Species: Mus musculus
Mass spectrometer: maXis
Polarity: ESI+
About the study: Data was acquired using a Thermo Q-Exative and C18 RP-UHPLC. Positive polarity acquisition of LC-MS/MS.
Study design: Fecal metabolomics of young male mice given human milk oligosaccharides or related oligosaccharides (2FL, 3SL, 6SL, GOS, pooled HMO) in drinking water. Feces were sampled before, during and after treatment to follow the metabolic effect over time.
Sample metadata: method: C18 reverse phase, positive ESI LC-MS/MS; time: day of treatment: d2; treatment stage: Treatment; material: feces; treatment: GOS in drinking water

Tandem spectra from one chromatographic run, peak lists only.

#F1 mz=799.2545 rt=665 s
[287.1426, 4]
[391.2477, 4]
[431.3024, 7]
[461.3201, 5]
[526.3766, 5]
[563.2946, 4]
[680.9325, 4]
[686.8331, 12]
[687.1791, 10]
[687.4992, 15]
[706.1823, 4]
[735.5596, 6]
[736.2142, 5]
[745.5437, 4]
[750.2277, 5]
[750.5602, 6]
[750.8991, 7]
[751.2239, 4]
[751.5493, 5]
[779.8967, 5]
[795.9174, 4]
[799.2526, 100]

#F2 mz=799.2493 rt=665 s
[90.0712, 5]
[179.1233, 6]
[294.9633, 4]
[439.3038, 5]
[490.3333, 8]
[554.4134, 7]
[569.9362, 5]
[591.9238, 5]
[686.8386, 10]
[687.1718, 8]
[687.5011, 8]
[721.2003, 5]
[736.2117, 6]
[738.5297, 5]
[750.1990, 5]
[750.5497, 14]
[751.2170, 7]
[792.5782, 4]
[793.2523, 6]
[793.7319, 5]
[794.2213, 5]
[799.2524, 100]

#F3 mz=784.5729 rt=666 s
[175.1407, 4]
[308.2013, 3]
[375.2552, 4]
[424.3041, 4]
[477.3223, 5]
[482.3270, 7]
[497.8679, 3]
[555.4010, 5]
[651.4916, 5]
[686.8458, 4]
[687.1666, 3]
[735.5424, 8]
[735.8748, 24]
[736.2026, 23]
[736.5414, 11]
[736.8815, 5]
[737.2156, 7]
[737.5485, 4]
[744.5279, 3]
[765.5531, 5]
[783.0723, 3]
[784.5747, 100]

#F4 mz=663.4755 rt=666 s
[90.8824, 16]
[99.0854, 21]
[117.0999, 15]
[177.1200, 20]
[251.1990, 13]
[255.0735, 13]
[307.0158, 14]
[343.2486, 18]
[396.2552, 14]
[403.2578, 17]
[435.2816, 18]
[454.3113, 19]
[490.3316, 16]
[519.3608, 17]
[584.4186, 18]
[599.4265, 15]
[637.5087, 15]
[649.4921, 14]
[650.4554, 16]
[660.4958, 14]
[661.4794, 18]
[663.4762, 100]

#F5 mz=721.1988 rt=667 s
[117.0993, 2]
[331.2231, 1]
[371.7630, 1]
[380.2632, 1]
[402.2787, 2]
[409.2931, 1]
[409.7973, 1]
[433.3017, 1]
[438.3120, 2]
[460.3243, 1]
[460.8314, 1]
[467.3379, 2]
[489.3495, 2]
[496.3588, 2]
[505.3653, 1]
[518.3720, 1]
[547.3912, 1]
[576.4240, 1]
[576.9188, 1]
[665.4771, 1]
[679.5006, 1]
[721.1990, 100]

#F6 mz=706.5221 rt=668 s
[117.0971, 2]
[166.0960, 2]
[380.2642, 3]
[389.2753, 4]
[409.2960, 5]
[409.7901, 4]
[438.3164, 2]
[447.3140, 2]
[448.3265, 2]
[467.3392, 3]
[505.3617, 3]
[525.3824, 2]
[554.4073, 3]
[563.4107, 3]
[583.4199, 2]
[621.4510, 3]
[685.9818, 2]
[686.8384, 14]
[687.1723, 9]
[687.5090, 5]
[687.8344, 5]
[706.5215, 100]

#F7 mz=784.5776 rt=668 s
[89.0665, 5]
[313.2195, 4]
[409.2662, 4]
[410.7838, 3]
[431.2998, 4]
[438.3091, 4]
[467.3292, 4]
[482.3344, 3]
[496.3405, 3]
[497.3498, 4]
[583.9175, 4]
[613.9337, 4]
[720.8745, 3]
[721.2075, 5]
[721.5367, 4]
[735.5405, 3]
[735.8716, 13]
[736.2053, 15]
[736.8738, 4]
[736.9912, 4]
[782.9764, 4]
[784.5744, 100]

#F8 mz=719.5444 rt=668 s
[117.0970, 48]
[186.1388, 44]
[351.7475, 47]
[373.2608, 69]
[389.2726, 50]
[409.2901, 71]
[431.3003, 63]
[433.3017, 44]
[438.3100, 55]
[438.8160, 43]
[447.3190, 64]
[460.3212, 100]
[460.8284, 61]
[467.3403, 52]
[489.3417, 48]
[496.3553, 65]
[505.3621, 48]
[525.3753, 55]
[547.3929, 46]
[547.8900, 45]
[607.4366, 58]
[679.5024, 45]

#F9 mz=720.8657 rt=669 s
[179.1271, 1]
[344.2411, 1]
[373.2587, 1]
[389.2739, 1]
[402.2819, 2]
[409.7899, 2]
[431.3021, 2]
[433.3053, 1]
[438.3154, 3]
[447.3213, 1]
[460.3246, 2]
[467.3348, 2]
[467.8339, 1]
[489.3494, 1]
[496.3565, 2]
[505.3639, 1]
[518.3691, 2]
[547.3958, 1]
[549.3898, 1]
[564.4150, 1]
[679.5017, 2]
[720.8666, 100]

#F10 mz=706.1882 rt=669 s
[186.1354, 2]
[233.1890, 3]
[351.2481, 2]
[389.2754, 3]
[409.2907, 4]
[438.3122, 5]
[438.8120, 2]
[447.3205, 4]
[495.8577, 2]
[496.3567, 4]
[496.8599, 2]
[525.3838, 2]
[563.4043, 4]
[674.7455, 2]
[679.4971, 2]
[680.4908, 2]
[686.6177, 2]
[686.8427, 3]
[687.1805, 6]
[687.5058, 2]
[699.2075, 2]
[706.1875, 100]

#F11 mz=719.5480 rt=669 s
[364.2517, 70]
[375.2577, 100]
[389.2726, 87]
[402.2825, 97]
[409.2946, 67]
[431.3032, 61]
[433.3017, 61]
[438.3141, 72]
[438.8107, 73]
[447.3187, 92]
[460.3280, 63]
[467.3314, 83]
[467.8420, 82]
[489.3467, 86]
[525.3804, 71]
[547.3918, 89]
[547.8988, 89]
[549.3939, 68]
[576.9166, 66]
[621.4584, 69]
[679.4937, 92]
[716.8677, 66]

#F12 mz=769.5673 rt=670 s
[172.1195, 3]
[191.1385, 4]
[244.1828, 4]
[347.2284, 5]
[447.3430, 4]
[467.8364, 4]
[470.0047, 3]
[504.8554, 4]
[518.3792, 6]
[518.8751, 5]
[583.4138, 4]
[651.4640, 3]
[700.5103, 5]
[720.8715, 13]
[721.1951, 28]
[721.5327, 14]
[721.8721, 11]
[722.2121, 5]
[722.5405, 5]
[726.8591, 4]
[733.5257, 4]
[769.5667, 100]

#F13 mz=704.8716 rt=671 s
[175.1410, 45]
[351.2442, 60]
[380.2661, 33]
[389.2732, 45]
[409.2897, 81]
[409.7950, 35]
[438.3116, 80]
[438.8148, 38]
[447.3172, 100]
[467.3375, 57]
[496.3632, 64]
[505.3624, 73]
[525.3854, 38]
[525.8731, 39]
[554.4010, 30]
[563.4048, 42]
[583.4287, 33]
[621.4508, 37]
[679.4990, 36]
[680.5044, 30]
[701.8490, 53]
[702.1932, 35]

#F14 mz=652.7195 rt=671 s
[144.0856, 9]
[271.1672, 9]
[303.1866, 9]
[308.0242, 9]
[332.2322, 12]
[388.2604, 9]
[402.2871, 16]
[430.8148, 9]
[445.3150, 9]
[453.3131, 9]
[453.8127, 9]
[467.3513, 16]
[469.3289, 10]
[487.3990, 11]
[505.3226, 10]
[525.9062, 13]
[555.3832, 9]
[563.3976, 13]
[570.8874, 9]
[591.4321, 9]
[650.2173, 9]
[652.7228, 100]

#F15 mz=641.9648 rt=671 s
[117.0981, 11]
[175.0875, 11]
[187.1441, 12]
[213.0212, 10]
[219.1718, 11]
[323.0598, 11]
[327.2492, 12]
[354.2284, 12]
[359.2410, 11]
[373.2554, 23]
[429.8086, 12]
[446.3316, 14]
[459.9956, 11]
[466.3233, 11]
[535.3766, 11]
[563.3976, 10]
[577.4045, 10]
[598.4195, 12]
[599.4071, 12]
[627.9571, 14]
[633.6913, 11]
[641.9658, 100]

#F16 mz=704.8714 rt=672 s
[175.1440, 40]
[215.1629, 34]
[331.2280, 39]
[351.7458, 38]
[371.2632, 42]
[380.2658, 72]
[389.2740, 43]
[409.2906, 96]
[409.7906, 51]
[438.3155, 44]
[447.3216, 53]
[467.3347, 100]
[467.8327, 38]
[496.3579, 61]
[496.8602, 40]
[505.3654, 69]
[525.3839, 64]
[525.8815, 34]
[554.4006, 38]
[563.4117, 33]
[621.4535, 56]
[679.4975, 43]

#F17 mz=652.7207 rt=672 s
[141.0639, 16]
[330.2134, 12]
[331.2329, 14]
[344.2389, 12]
[387.7789, 13]
[403.2746, 11]
[410.7768, 11]
[418.2687, 11]
[438.3071, 11]
[446.2596, 13]
[447.3264, 15]
[461.1263, 12]
[465.3408, 13]
[473.6674, 14]
[505.3963, 12]
[508.3706, 13]
[541.3754, 12]
[542.3774, 11]
[555.8824, 15]
[592.4141, 11]
[649.1989, 14]
[652.7224, 100]

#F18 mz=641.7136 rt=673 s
[90.9832, 13]
[133.0968, 12]
[175.9620, 12]
[186.1338, 12]
[195.1391, 12]
[226.9666, 15]
[295.1136, 12]
[304.0249, 12]
[305.1734, 15]
[359.2524, 12]
[419.2909, 12]
[453.3259, 16]
[468.3304, 13]
[482.8302, 13]
[485.3513, 16]
[496.3588, 16]
[612.4802, 12]
[613.4671, 23]
[622.4567, 13]
[630.4527, 13]
[639.8116, 13]
[641.7112, 100]

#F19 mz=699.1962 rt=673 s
[157.1112, 57]
[186.1346, 54]
[331.2314, 61]
[351.2503, 73]
[380.2683, 75]
[389.2730, 82]
[409.2938, 100]
[438.3123, 95]
[438.8164, 72]
[447.3181, 94]
[467.3307, 87]
[467.8381, 61]
[495.3555, 49]
[496.3566, 78]
[496.8586, 54]
[505.3625, 77]
[525.3853, 73]
[525.8787, 61]
[554.4054, 53]
[621.4529, 47]
[679.5064, 48]
[697.5015, 54]

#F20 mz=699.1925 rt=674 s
[117.0957, 51]
[175.1463, 37]
[313.2137, 36]
[342.2377, 40]
[371.2645, 35]
[380.2669, 94]
[389.2728, 60]
[390.2719, 40]
[409.2872, 50]
[409.7872, 67]
[438.3133, 62]
[447.3176, 41]
[448.3217, 33]
[467.3319, 100]
[467.8370, 33]
[496.3553, 91]
[496.8566, 48]
[525.3701, 58]
[554.4022, 48]
[583.4204, 38]
[612.4471, 33]
[621.4515, 52]

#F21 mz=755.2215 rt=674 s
[177.1289, 2]
[221.0123, 2]
[395.2657, 3]
[409.2881, 3]
[446.8083, 2]
[482.3319, 3]
[496.8611, 3]
[525.3856, 2]
[541.3944, 2]
[583.4188, 3]
[612.4315, 3]
[612.9655, 3]
[622.4445, 2]
[706.1896, 29]
[706.5240, 24]
[706.8605, 17]
[707.1892, 7]
[707.5201, 9]
[708.1880, 2]
[709.5111, 2]
[735.8620, 3]
[755.2229, 100]

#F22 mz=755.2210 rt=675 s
[117.0998, 2]
[361.2389, 2]
[379.2508, 2]
[424.2946, 3]
[424.8063, 2]
[453.3146, 3]
[453.8175, 4]
[454.3247, 3]
[467.3417, 3]
[482.3352, 4]
[489.8568, 2]
[563.4051, 2]
[598.9477, 2]
[706.1862, 11]
[706.4420, 2]
[706.5210, 19]
[706.8578, 19]
[707.1941, 13]
[707.5238, 5]
[711.2614, 2]
[753.6158, 2]
[755.2217, 100]

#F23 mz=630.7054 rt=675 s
[89.0775, 13]
[131.0336, 14]
[157.1121, 14]
[177.1155, 17]
[180.1203, 15]
[275.1612, 13]
[373.2478, 13]
[389.2737, 16]
[393.7856, 13]
[395.2743, 13]
[403.2702, 25]
[417.2898, 13]
[447.8166, 14]
[458.8300, 13]
[460.8336, 15]
[482.3396, 14]
[512.3335, 13]
[518.3691, 16]
[526.3596, 13]
[583.9207, 14]
[599.4186, 13]
[630.6978, 100]

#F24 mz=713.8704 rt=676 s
[175.1432, 39]
[186.1315, 100]
[373.2568, 81]
[380.2704, 61]
[431.2979, 49]
[433.3036, 47]
[437.2958, 45]
[438.8101, 42]
[467.3441, 43]
[489.3439, 44]
[490.3592, 44]
[509.3659, 39]
[547.3892, 51]
[549.3940, 48]
[554.4182, 52]
[678.7303, 41]
[710.9139, 48]
[711.2643, 48]
[711.4798, 41]
[711.5165, 74]
[711.7529, 48]
[712.0109, 60]

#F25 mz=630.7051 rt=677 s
[123.0468, 8]
[189.0600, 8]
[207.0312, 8]
[226.9709, 12]
[235.0669, 11]
[294.6827, 8]
[396.2763, 9]
[396.9494, 10]
[403.2880, 8]
[407.2902, 9]
[415.8078, 9]
[425.2863, 11]
[432.3004, 9]
[460.3233, 9]
[496.3429, 8]
[512.6144, 9]
[538.3976, 9]
[583.4089, 8]
[610.4713, 9]
[620.3842, 12]
[626.1065, 8]
[630.7050, 100]

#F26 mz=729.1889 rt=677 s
[99.0861, 6]
[227.0411, 5]
[373.2492, 7]
[497.3630, 8]
[518.8641, 8]
[545.3994, 5]
[677.9666, 5]
[688.9743, 5]
[689.2438, 8]
[705.2720, 5]
[706.0885, 6]
[706.1907, 70]
[706.2678, 8]
[706.5231, 100]
[706.8561, 73]
[707.1974, 38]
[707.5390, 7]
[707.8630, 16]
[707.9612, 5]
[725.5361, 6]
[725.8785, 7]
[727.1873, 7]

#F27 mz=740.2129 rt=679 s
[115.0813, 5]
[175.1426, 11]
[275.1757, 4]
[335.7198, 5]
[432.4213, 5]
[447.3198, 9]
[489.8528, 6]
[496.3443, 10]
[518.8655, 5]
[612.9697, 4]
[621.4561, 5]
[654.4771, 5]
[700.2673, 4]
[707.1856, 5]
[720.8649, 9]
[721.2071, 17]
[721.5405, 5]
[735.4543, 5]
[736.5383, 4]
[737.6499, 5]
[737.8131, 5]
[740.2128, 100]

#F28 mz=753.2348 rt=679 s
[117.0982, 12]
[172.1138, 11]
[201.1409, 9]
[313.2163, 13]
[337.2309, 16]
[380.2679, 10]
[380.7708, 10]
[409.2898, 9]
[438.3155, 12]
[447.3174, 12]
[460.3284, 11]
[482.3412, 11]
[483.3472, 11]
[706.1857, 77]
[706.5223, 100]
[706.8560, 50]
[707.1899, 34]
[707.5284, 18]
[707.8759, 11]
[737.5500, 11]
[750.2122, 10]
[750.8992, 9]

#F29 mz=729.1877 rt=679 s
[255.0742, 5]
[343.2469, 5]
[371.2655, 9]
[375.2523, 6]
[427.9557, 7]
[489.3667, 5]
[548.0216, 5]
[672.4914, 6]
[678.2261, 6]
[706.1884, 95]
[706.5240, 100]
[706.8588, 59]
[707.1931, 37]
[707.5258, 7]
[707.8741, 9]
[721.7449, 6]
[725.5382, 20]
[725.7690, 8]
[725.8647, 17]
[726.2009, 17]
[726.5401, 6]
[726.8704, 10]

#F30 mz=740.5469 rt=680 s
[117.0997, 4]
[186.1359, 3]
[371.2721, 2]
[401.2748, 3]
[402.2790, 2]
[409.2871, 3]
[433.3059, 2]
[460.3275, 3]
[467.8501, 2]
[496.3585, 3]
[583.4191, 2]
[583.9282, 3]
[596.4707, 2]
[720.8600, 6]
[721.1878, 4]
[721.1966, 3]
[721.5435, 5]
[723.5339, 3]
[726.2606, 3]
[736.8606, 2]
[738.5286, 3]
[740.5477, 100]
